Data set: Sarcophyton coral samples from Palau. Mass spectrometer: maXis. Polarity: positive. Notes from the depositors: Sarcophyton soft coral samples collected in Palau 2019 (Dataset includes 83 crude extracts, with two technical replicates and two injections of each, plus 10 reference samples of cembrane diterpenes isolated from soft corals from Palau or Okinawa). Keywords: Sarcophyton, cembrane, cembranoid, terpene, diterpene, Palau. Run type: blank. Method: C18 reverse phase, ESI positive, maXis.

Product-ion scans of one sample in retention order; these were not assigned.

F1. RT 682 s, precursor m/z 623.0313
m/z | Relative intensity
90.9436 | 4
245.9178 | 4
269.9213 | 6
289.9282 | 6
289.9955 | 4
291.9240 | 7
292.9061 | 5
300.3124 | 5
331.9420 | 11
351.9501 | 10
353.9486 | 5
373.9557 | 6
393.9633 | 21
413.9680 | 13
415.9720 | 10
455.9831 | 24
457.9762 | 6
475.9937 | 22
477.9834 | 40
540.0037 | 96
541.0053 | 10
542.0060 | 6
558.0161 | 24
621.4161 | 6
623.0320 | 100

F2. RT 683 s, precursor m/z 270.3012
m/z | Relative intensity
83.0530 | 2
102.0977 | 4
132.9614 | 2
184.1811 | 3
186.2006 | 38
187.2008 | 2
226.2359 | 17
227.2396 | 5
254.2338 | 2
268.2462 | 5
270.3004 | 100

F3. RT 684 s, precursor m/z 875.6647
m/z | Relative intensity
430.9138 | 1
534.2579 | 1
831.5341 | 1
872.6088 | 4
872.7468 | 1
873.1152 | 1
873.6324 | 1
873.7479 | 1
875.6641 | 100

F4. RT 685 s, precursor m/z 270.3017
m/z | Relative intensity
69.0332 | 2
100.0809 | 2
102.0998 | 2
184.1868 | 3
186.2019 | 24
187.2033 | 3
226.2352 | 12
227.2370 | 4
230.1210 | 4
254.2318 | 2
270.3014 | 100

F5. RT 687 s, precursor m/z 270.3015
m/z | Relative intensity
102.0940 | 3
111.0858 | 2
134.9785 | 2
184.1833 | 2
186.1994 | 38
187.2010 | 5
204.0385 | 4
226.2354 | 15
227.2398 | 3
254.2247 | 2
268.2477 | 3
270.3019 | 100

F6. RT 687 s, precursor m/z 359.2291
m/z | Relative intensity
90.9447 | 17
158.9391 | 4
223.0803 | 4
255.1218 | 4
299.1886 | 5
301.1616 | 4
357.1477 | 5
357.1888 | 22
359.2283 | 100

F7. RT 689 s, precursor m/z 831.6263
m/z | Relative intensity
115.0856 | 2
210.1678 | 3
216.9028 | 1
226.9312 | 3
294.9195 | 2
559.5001 | 1
587.3487 | 2
589.3313 | 1
689.4747 | 2
706.6121 | 1
719.4714 | 4
828.1459 | 2
828.8018 | 2
829.6121 | 4
829.7098 | 2
830.1077 | 5
831.6207 | 100

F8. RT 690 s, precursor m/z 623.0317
m/z | Relative intensity
247.9170 | 5
248.9654 | 4
274.9195 | 3
288.9249 | 4
289.9287 | 10
333.9377 | 4
351.9550 | 8
352.9367 | 5
354.9272 | 5
391.9669 | 7
393.9634 | 18
411.9706 | 7
413.9688 | 10
415.9643 | 13
435.9778 | 3
455.9823 | 15
457.9762 | 5
475.9890 | 22
477.9839 | 24
478.9893 | 5
519.9894 | 4
540.0016 | 74
541.0063 | 11
558.0150 | 23
606.6189 | 7
607.6127 | 3
621.4098 | 7
623.0330 | 100

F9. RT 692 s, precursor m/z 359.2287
m/z | Relative intensity
90.9448 | 8
107.0558 | 4
140.9525 | 4
357.1885 | 20
359.2282 | 100

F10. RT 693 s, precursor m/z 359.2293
m/z | Relative intensity
79.0217 | 3
90.9430 | 3
105.0407 | 3
123.0869 | 3
133.0732 | 4
226.9363 | 4
357.1904 | 14
359.2289 | 100

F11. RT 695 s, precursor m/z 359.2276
m/z | Relative intensity
90.9456 | 9
104.9601 | 4
119.0575 | 4
339.1827 | 5
357.1920 | 32
359.2302 | 100

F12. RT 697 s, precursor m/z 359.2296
m/z | Relative intensity
90.9432 | 3
158.9414 | 4
315.1809 | 4
341.1956 | 3
357.1941 | 25
359.2288 | 100

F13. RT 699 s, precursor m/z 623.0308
m/z | Relative intensity
216.9041 | 4
269.9205 | 3
274.9162 | 4
287.9268 | 5
289.9300 | 6
290.0019 | 4
291.9302 | 6
331.9440 | 11
349.9526 | 3
351.9459 | 9
353.9430 | 6
356.3452 | 6
393.9628 | 13
413.9703 | 13
415.9687 | 11
416.9514 | 3
455.9801 | 15
457.9795 | 4
475.9875 | 13
477.9835 | 26
478.9849 | 6
540.0048 | 61
541.0063 | 12
558.0175 | 24
602.0261 | 4
606.6131 | 5
621.4158 | 4
623.0329 | 100

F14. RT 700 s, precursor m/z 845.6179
m/z | Relative intensity
97.0678 | 1
123.0137 | 1
128.1170 | 1
207.0813 | 2
217.0650 | 1
224.1846 | 1
226.9333 | 1
235.0786 | 2
251.0722 | 1
261.0597 | 1
279.0714 | 6
280.0758 | 2
297.0847 | 10
298.0863 | 1
396.9554 | 1
561.3337 | 2
621.3623 | 1
673.4640 | 3
674.4608 | 1
730.5299 | 1
733.4909 | 3
734.4954 | 4
741.5874 | 2
785.5955 | 6
786.5933 | 4
842.6539 | 12
843.6597 | 12
845.6153 | 100

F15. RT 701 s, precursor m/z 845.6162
m/z | Relative intensity
158.9406 | 2
163.0535 | 1
193.0664 | 2
217.0676 | 2
222.9647 | 1
233.0592 | 1
251.0773 | 2
261.0619 | 2
279.0716 | 13
280.0760 | 2
297.0841 | 6
361.2627 | 1
477.3164 | 1
673.4697 | 3
730.5251 | 1
733.4948 | 2
734.5011 | 1
741.6021 | 1
782.6479 | 1
785.5897 | 7
786.5922 | 4
786.6898 | 1
787.6150 | 2
842.6543 | 14
843.6638 | 9
845.6150 | 100

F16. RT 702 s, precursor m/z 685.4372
m/z | Relative intensity
110.9764 | 3
295.1397 | 4
309.1152 | 4
343.2112 | 3
344.2195 | 3
406.1950 | 3
682.5544 | 5
683.3046 | 4
683.3868 | 3
683.5321 | 5
683.6365 | 5
685.4370 | 100

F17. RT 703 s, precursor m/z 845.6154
m/z | Relative intensity
64.9423 | 2
209.0587 | 1
224.1881 | 3
226.9318 | 2
233.0629 | 3
234.0715 | 2
235.0788 | 3
251.0721 | 1
279.0734 | 11
280.0744 | 2
281.0814 | 1
297.0840 | 9
298.0850 | 1
307.1879 | 1
391.2754 | 1
673.4641 | 3
674.4711 | 1
718.6102 | 1
720.6534 | 1
733.4834 | 3
734.4926 | 2
785.5975 | 8
786.5999 | 4
842.6550 | 7
843.6554 | 11
845.6157 | 100

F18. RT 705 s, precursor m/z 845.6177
m/z | Relative intensity
86.0666 | 2
128.1165 | 1
189.0692 | 1
207.0778 | 2
217.0648 | 1
217.1739 | 1
224.1839 | 2
226.9298 | 2
233.0611 | 2
251.0721 | 2
261.0609 | 2
279.0714 | 14
280.0782 | 2
281.0785 | 1
297.0831 | 12
298.0845 | 4
361.2650 | 1
367.2041 | 1
561.3507 | 1
673.4638 | 2
674.4713 | 1
733.5005 | 2
785.5945 | 8
786.6047 | 2
787.6087 | 1
842.6520 | 6
843.6581 | 3
845.6153 | 100

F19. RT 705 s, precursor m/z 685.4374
m/z | Relative intensity
163.0527 | 2
243.9283 | 2
355.1814 | 3
685.4373 | 100

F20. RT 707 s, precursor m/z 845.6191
m/z | Relative intensity
128.1158 | 2
207.0844 | 2
226.9304 | 2
233.0618 | 2
261.0624 | 2
279.0717 | 17
280.0731 | 5
297.0820 | 10
298.0876 | 4
315.1020 | 2
475.3173 | 2
651.5895 | 2
673.4550 | 3
733.4760 | 2
734.4871 | 2
735.5050 | 2
741.5918 | 2
785.6003 | 5
786.5975 | 5
842.6467 | 3
842.6924 | 4
842.7585 | 2
843.4597 | 2
843.6525 | 2
843.7110 | 6
844.1038 | 2
845.6168 | 100

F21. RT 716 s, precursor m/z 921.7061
m/z | Relative intensity
309.2595 | 1
310.2690 | 1
625.2271 | 2
626.2451 | 1
627.2231 | 1
642.2266 | 1
643.2237 | 1
786.6408 | 1
852.7087 | 1
855.7581 | 1
917.6818 | 4
918.1801 | 7
918.6732 | 2
918.7991 | 1
919.0425 | 1
919.1880 | 1
921.7064 | 100

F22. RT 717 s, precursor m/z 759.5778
m/z | Relative intensity
83.0509 | 1
97.0708 | 1
119.0555 | 1
135.0910 | 1
147.0909 | 1
161.1085 | 1
172.9943 | 1
179.1215 | 1
226.9356 | 1
255.1942 | 1
277.1647 | 1
297.2449 | 1
311.2567 | 1
323.2815 | 1
349.2609 | 1
377.2892 | 1
383.3591 | 1
409.3703 | 1
535.3214 | 2
536.3268 | 1
647.4488 | 13
648.4526 | 6
649.4517 | 2
756.5170 | 1
756.6005 | 1
756.6363 | 1
757.5998 | 2
759.5787 | 100

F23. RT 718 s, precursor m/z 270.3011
m/z | Relative intensity
83.0502 | 2
158.1683 | 2
186.2007 | 27
187.2033 | 4
226.2343 | 17
227.2375 | 3
239.8965 | 2
268.2468 | 3
270.3020 | 100

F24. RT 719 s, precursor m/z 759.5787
m/z | Relative intensity
97.0707 | 1
101.0404 | 1
135.0956 | 1
147.0911 | 1
179.1212 | 1
187.1278 | 1
200.9321 | 1
226.9305 | 1
255.1961 | 1
311.2604 | 1
383.3708 | 1
423.1865 | 1
517.3101 | 1
535.3217 | 5
647.4510 | 13
648.4525 | 6
649.4632 | 2
756.6655 | 1
757.4069 | 1
757.5886 | 1
759.5784 | 100

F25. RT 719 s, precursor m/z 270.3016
m/z | Relative intensity
60.0102 | 2
83.0527 | 2
97.0704 | 3
100.0781 | 2
114.0998 | 2
128.1165 | 2
184.1858 | 4
186.2001 | 37
187.2050 | 7
188.2051 | 4
226.2339 | 18
227.2338 | 4
230.1188 | 3
268.2550 | 2
270.3012 | 100

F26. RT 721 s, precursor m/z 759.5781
m/z | Relative intensity
97.0688 | 1
101.0382 | 1
123.0147 | 1
226.9328 | 1
255.1950 | 1
319.2126 | 1
352.1596 | 1
405.1787 | 1
409.3745 | 1
410.3760 | 1
423.1952 | 1
425.2039 | 1
517.3160 | 1
518.3139 | 1
535.3191 | 4
536.3289 | 2
647.4512 | 18
648.4532 | 5
649.4556 | 2
650.4617 | 1
757.6262 | 2
759.5776 | 100

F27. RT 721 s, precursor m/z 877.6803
m/z | Relative intensity
207.9778 | 1
226.9321 | 1
309.2645 | 1
668.6087 | 1
831.5276 | 1
874.7104 | 1
875.6524 | 1
877.6812 | 100

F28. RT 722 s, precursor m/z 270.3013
m/z | Relative intensity
69.0342 | 3
83.0513 | 4
97.0708 | 3
102.0970 | 6
132.9652 | 2
142.1321 | 2
148.0633 | 2
184.1818 | 3
186.2014 | 30
187.2030 | 3
204.0414 | 2
226.2353 | 25
227.2401 | 8
268.2514 | 7
270.3011 | 100

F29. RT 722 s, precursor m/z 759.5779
m/z | Relative intensity
90.9459 | 1
97.0682 | 1
101.0400 | 1
133.0771 | 1
147.0906 | 1
149.1088 | 1
151.1212 | 1
158.9397 | 1
161.1048 | 1
184.0512 | 1
203.1594 | 1
237.0942 | 1
255.1996 | 2
352.8950 | 1
373.1896 | 1
383.3579 | 1
409.3724 | 2
517.3154 | 1
535.3225 | 4
536.3362 | 1
537.3319 | 1
647.4499 | 14
648.4532 | 7
649.4531 | 1
756.4772 | 1
756.6280 | 1
757.5809 | 2
759.5784 | 100

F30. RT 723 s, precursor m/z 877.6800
m/z | Relative intensity
158.9374 | 1
207.9758 | 2
226.9275 | 1
309.2697 | 1
310.2731 | 1
311.2714 | 1
874.7658 | 2
876.1736 | 2
877.6783 | 100

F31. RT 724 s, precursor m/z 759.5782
m/z | Relative intensity
90.9448 | 1
95.0523 | 1
104.0762 | 1
107.0554 | 1
135.0895 | 1
149.1085 | 1
158.9397 | 1
163.1313 | 1
179.1234 | 1
184.0534 | 1
215.1588 | 1
216.9055 | 1
226.9339 | 1
255.1942 | 1
311.2609 | 1
517.3134 | 1
535.3200 | 4
536.3363 | 1
647.4492 | 14
648.4544 | 6
649.4502 | 1
756.5016 | 1
757.3621 | 1
757.5327 | 1
757.5778 | 1
757.6223 | 2
759.5786 | 100

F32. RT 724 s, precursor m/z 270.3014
m/z | Relative intensity
83.0533 | 3
102.0957 | 4
134.9749 | 3
158.0860 | 2
170.1653 | 2
172.0679 | 2
184.1811 | 3
186.1996 | 32
204.0370 | 4
212.0700 | 2
226.2343 | 18
227.2352 | 5
268.2499 | 5
270.3005 | 100

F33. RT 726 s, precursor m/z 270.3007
m/z | Relative intensity
83.0506 | 3
102.0964 | 4
184.1861 | 3
186.1992 | 33
187.2029 | 5
214.1647 | 2
226.2353 | 15
230.1196 | 3
254.2321 | 5
268.2501 | 4
270.3010 | 100

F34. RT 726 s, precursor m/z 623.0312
m/z | Relative intensity
216.9042 | 6
226.9316 | 6
248.9665 | 4
289.9304 | 8
331.9453 | 11
351.9492 | 5
373.9592 | 4
393.9628 | 15
413.9704 | 11
415.9652 | 11
455.9797 | 17
457.9837 | 8
475.9901 | 13
477.9850 | 33
478.9850 | 4
540.0035 | 78
541.0115 | 8
558.0146 | 26
623.0312 | 100

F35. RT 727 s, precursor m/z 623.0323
m/z | Relative intensity
158.9398 | 4
287.9344 | 4
289.9292 | 6
331.9405 | 5
353.9502 | 4
393.9607 | 18
413.9716 | 11
415.9646 | 10
416.9543 | 4
455.9822 | 13
457.9792 | 4
475.9910 | 21
477.9843 | 34
540.0038 | 74
541.0070 | 10
558.0151 | 23
623.0315 | 100

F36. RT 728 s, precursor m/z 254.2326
m/z | Relative intensity
83.0527 | 7
128.1164 | 5
210.2011 | 11
212.2176 | 100
213.2233 | 8
252.1345 | 4
254.2325 | 24

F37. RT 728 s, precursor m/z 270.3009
m/z | Relative intensity
83.0519 | 4
98.0706 | 2
102.0965 | 4
114.0991 | 1
156.1491 | 2
158.1712 | 2
184.1809 | 2
185.1878 | 2
186.2011 | 32
187.2045 | 6
204.0478 | 2
226.2356 | 25
227.2382 | 4
230.1224 | 2
254.2298 | 2
268.1358 | 2
268.2489 | 5
270.3008 | 100

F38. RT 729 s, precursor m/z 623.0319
m/z | Relative intensity
125.9640 | 5
269.9206 | 4
289.9293 | 5
290.9132 | 5
311.9354 | 4
331.9448 | 14
351.9511 | 9
373.9582 | 5
391.9706 | 4
393.9633 | 15
413.9700 | 13
415.9650 | 15
455.9816 | 16
457.9750 | 5
475.9896 | 18
477.9854 | 37
478.9786 | 4
540.0030 | 99
541.0079 | 9
558.0156 | 26
623.0317 | 100

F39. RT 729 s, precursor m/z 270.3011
m/z | Relative intensity
69.0333 | 2
83.0508 | 3
97.0694 | 2
100.0786 | 1
102.0971 | 4
114.0938 | 1
123.0924 | 1
128.1190 | 1
135.0888 | 1
148.0602 | 2
156.1495 | 1
184.1833 | 1
186.2010 | 31
187.2057 | 4
200.9406 | 1
209.1687 | 1
226.2365 | 20
227.2401 | 6
229.0990 | 1
230.1211 | 2
254.2316 | 2
268.2489 | 3
270.3018 | 100

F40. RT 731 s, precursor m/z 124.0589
m/z | Relative intensity
65.9982 | 5
77.0029 | 5
83.0261 | 39
84.0238 | 4
106.0334 | 7
107.0302 | 15
108.0252 | 7
121.0581 | 10
122.0674 | 11
124.0588 | 100

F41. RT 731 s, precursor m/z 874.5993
m/z | Relative intensity
71.0488 | 2
85.0676 | 3
120.9376 | 8
200.9322 | 2
207.9790 | 100
208.9817 | 4
226.9332 | 6
362.9166 | 3
429.2695 | 3
667.6039 | 28
668.6079 | 15
669.6137 | 3
689.5859 | 8
690.5930 | 4
787.5667 | 13
788.5672 | 7
874.5974 | 38

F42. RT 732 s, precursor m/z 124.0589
m/z | Relative intensity
65.9973 | 3
83.0263 | 27
84.0259 | 2
85.0422 | 2
106.0341 | 3
107.0300 | 11
108.0403 | 1
109.0472 | 3
122.0684 | 6
124.0591 | 100

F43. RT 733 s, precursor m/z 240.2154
m/z | Relative intensity
69.0339 | 7
83.0509 | 8
85.0668 | 3
86.0621 | 3
97.0705 | 6
100.0783 | 5
109.0718 | 5
111.0879 | 3
114.0991 | 6
123.0877 | 3
126.0963 | 3
128.1152 | 5
142.1347 | 3
156.0739 | 3
165.0524 | 3
181.1369 | 3
196.1859 | 6
198.2015 | 100
199.2056 | 14
213.0950 | 3
214.1111 | 3
240.2140 | 13

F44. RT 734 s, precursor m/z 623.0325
m/z | Relative intensity
269.9229 | 4
289.9296 | 4
331.9436 | 8
333.9383 | 4
351.9516 | 5
393.9621 | 19
413.9702 | 10
415.9646 | 11
455.9823 | 18
457.9791 | 5
475.9889 | 15
477.9851 | 32
478.9839 | 5
540.0039 | 80
541.0059 | 10
558.0156 | 26
623.0320 | 100

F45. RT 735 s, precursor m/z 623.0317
m/z | Relative intensity
289.9287 | 6
290.9140 | 5
331.9442 | 6
351.9516 | 7
393.9629 | 18
413.9702 | 14
415.9659 | 13
455.9816 | 16
457.9800 | 5
475.9886 | 17
477.9838 | 35
540.0037 | 90
541.0067 | 10
558.0157 | 29
559.0148 | 4
623.0320 | 100

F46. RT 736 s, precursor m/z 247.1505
m/z | Relative intensity
83.0270 | 4
107.0312 | 7
116.9414 | 3
117.0389 | 4
117.9315 | 6
124.0590 | 100
125.0630 | 8
135.9436 | 11
145.9411 | 7
148.0620 | 31
154.9733 | 2
165.0878 | 6
189.0943 | 2
193.8543 | 2
194.8478 | 3
212.8609 | 3
230.8692 | 3

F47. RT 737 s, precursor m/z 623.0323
m/z | Relative intensity
269.9221 | 4
287.9343 | 4
289.9297 | 6
290.9138 | 5
331.9421 | 10
351.9506 | 9
393.9627 | 20
413.9693 | 12
415.9657 | 10
455.9812 | 14
457.9770 | 5
475.9901 | 22
477.9846 | 33
540.0042 | 92
541.0050 | 12
558.0144 | 30
559.0183 | 4
623.0317 | 100

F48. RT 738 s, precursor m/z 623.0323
m/z | Relative intensity
289.9300 | 5
290.9142 | 4
331.9426 | 11
333.9396 | 4
351.9505 | 7
353.9468 | 3
393.9626 | 18
395.9605 | 4
413.9704 | 12
415.9656 | 10
455.9821 | 16
457.9792 | 6
475.9895 | 19
477.9846 | 32
478.9818 | 4
540.0040 | 83
541.0068 | 10
558.0148 | 27
623.0321 | 100

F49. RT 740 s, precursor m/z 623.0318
m/z | Relative intensity
269.9236 | 4
289.9301 | 6
329.9479 | 4
331.9435 | 8
351.9506 | 6
353.9453 | 4
393.9639 | 15
413.9702 | 10
415.9653 | 12
455.9825 | 15
457.9794 | 5
475.9896 | 17
477.9853 | 31
540.0038 | 80
541.0064 | 8
558.0152 | 24
623.0317 | 100

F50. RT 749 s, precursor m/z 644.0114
m/z | Relative intensity
174.8763 | 3
208.8631 | 3
230.8792 | 4
232.9136 | 4
244.9023 | 4
246.8452 | 4
248.8827 | 10
252.8813 | 3
264.8557 | 5
266.8959 | 6
282.8700 | 4
302.8122 | 3
325.2052 | 11
326.2033 | 3
327.2199 | 8
328.2224 | 6
341.1964 | 7
342.2044 | 3
354.8058 | 3
357.1376 | 3
365.8160 | 5
410.2026 | 3
522.2047 | 3
602.0203 | 4
622.0167 | 5
644.0120 | 100
